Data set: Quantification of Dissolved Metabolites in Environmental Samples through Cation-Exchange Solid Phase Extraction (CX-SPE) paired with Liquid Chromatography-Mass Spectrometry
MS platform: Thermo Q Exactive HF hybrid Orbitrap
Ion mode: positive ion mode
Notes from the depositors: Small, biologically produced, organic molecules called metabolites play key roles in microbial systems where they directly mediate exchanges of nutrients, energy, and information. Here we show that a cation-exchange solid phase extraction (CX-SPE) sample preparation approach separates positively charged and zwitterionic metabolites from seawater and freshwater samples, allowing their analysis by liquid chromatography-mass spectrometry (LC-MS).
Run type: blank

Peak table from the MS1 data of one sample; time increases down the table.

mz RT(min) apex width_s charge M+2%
422.184 2.35 9.9e4 54 - -
578.275 2.35 9.1e4 14 - -
89.108 2.35 7.6e4 42 - -
656.254 2.35 7.0e4 28 - -
298.186 2.35 4.6e4 7 - -
438.180 2.35 4.4e4 21 - -
91.051 2.35 3.7e4 40 - -
315.301 2.35 3.4e4 26 - -
236.082 2.35 3.2e4 81 - -
385.197 2.35 3.0e4 5 - -
215.103 2.35 2.9e4 23 - -
412.390 2.35 2.5e4 6 - -
195.088 2.35 2.4e4 8 - -
246.182 2.36 1.2e5 7 - -
233.186 2.36 9.0e4 7 - -
150.113 2.36 3.5e4 5 - -
256.176 2.36 3.4e4 22 - -
107.086 2.36 3.1e4 5 - -
339.621 2.38 7.6e4 34 - -
505.222 2.38 6.1e4 23 - -
157.170 2.38 5.8e4 47 - -
374.118 2.38 4.6e4 7 - -
139.018 2.38 4.4e4 36 - -
193.095 2.38 3.6e4 34 - -
212.898 2.38 3.3e4 46 - -
109.102 2.38 3.2e4 18 - -
86.097 2.38 2.4e4 6 - -
207.018 2.39 7.3e4 319 - -
461.139 2.39 4.5e4 24 - -
120.056 2.39 3.5e4 13 - -
158.081 2.39 2.9e4 31 - -
62.983 2.41 1.5e5 174 - -
252.049 2.41 3.2e4 34 - -
251.055 2.41 3.2e4 26 - -
324.123 2.42 2.8e4 5 - -
96.058 2.42 2.7e4 13 - -
503.124 2.44 4.8e4 34 - -
91.095 2.44 3.9e4 169 - -
467.147 2.44 3.9e4 34 - -
155.087 2.44 2.8e4 17 - -
166.975 2.47 7.5e4 38 - -
282.030 2.47 6.5e4 197 - -
199.049 2.47 3.4e4 90 - -
93.034 2.47 2.3e4 13 - -
391.189 2.49 3.0e4 19 - -
411.261 2.49 2.8e4 58 - -
97.992 2.49 2.7e4 13 - -
230.175 2.49 2.5e4 8 - -
170.093 2.49 2.2e4 8 - -
73.085 2.49 2.1e4 10 - -
297.160 2.49 2.0e4 7 - -
172.153 2.52 2.7e4 33 - -
88.051 2.53 2.9e4 41 - -
474.145 2.53 2.3e4 8 - -
203.184 2.55 5.8e4 23 - -
275.104 2.55 2.8e4 9 - -
167.093 2.55 2.4e4 6 - -
227.799 2.55 2.3e4 10 - -
154.098 2.55 2.2e4 11 - -
89.072 2.57 1.2e5 25 - -
292.036 2.57 7.8e4 38 - -
253.191 2.57 5.2e4 32 - -
192.069 2.57 4.6e4 34 - -
167.154 2.57 3.0e4 8 - -
156.991 2.57 2.5e4 8 - -
193.002 2.58 4.7e4 40 - -
144.928 2.60 3.2e4 20 - -
407.050 2.60 3.0e4 29 - -
264.160 2.60 2.5e4 6 - -
188.071 2.60 2.2e4 26 - -
252.137 2.61 4.1e4 32 - -
84.081 2.61 3.0e4 87 - -
294.033 2.61 2.9e4 33 - -
153.102 2.61 2.5e4 20 - -
86.097 2.61 2.3e4 8 - -
141.066 2.61 2.1e4 7 - -
173.071 2.61 1.9e4 16 - -
137.107 2.63 2.8e4 25 - -
153.066 2.63 2.5e4 7 - -
213.160 2.63 2.2e4 9 - -
153.077 2.63 2.2e4 8 - -
141.114 2.63 1.9e4 7 - -
128.954 2.64 1.7e5 40 - -
156.077 2.64 7.0e4 103 - -
244.154 2.64 2.9e4 13 - -
100.087 2.64 2.8e4 4 - -
102.067 2.64 2.8e4 7 - -
173.092 2.64 2.6e4 12 - -
238.053 2.64 2.5e4 12 - -
331.202 2.66 3.2e4 40 - -
97.065 2.66 2.5e4 9 - -
73.085 2.66 2.4e4 21 - -
139.095 2.66 2.4e4 12 - -
204.066 2.66 2.1e4 9 - -
371.092 2.67 3.3e4 24 - -
344.228 2.67 2.5e4 15 - -
512.504 2.67 2.2e4 15 - -
226.122 2.67 2.2e4 4 - -
212.033 2.69 1.2e5 40 - -
162.055 2.69 4.8e4 24 - -
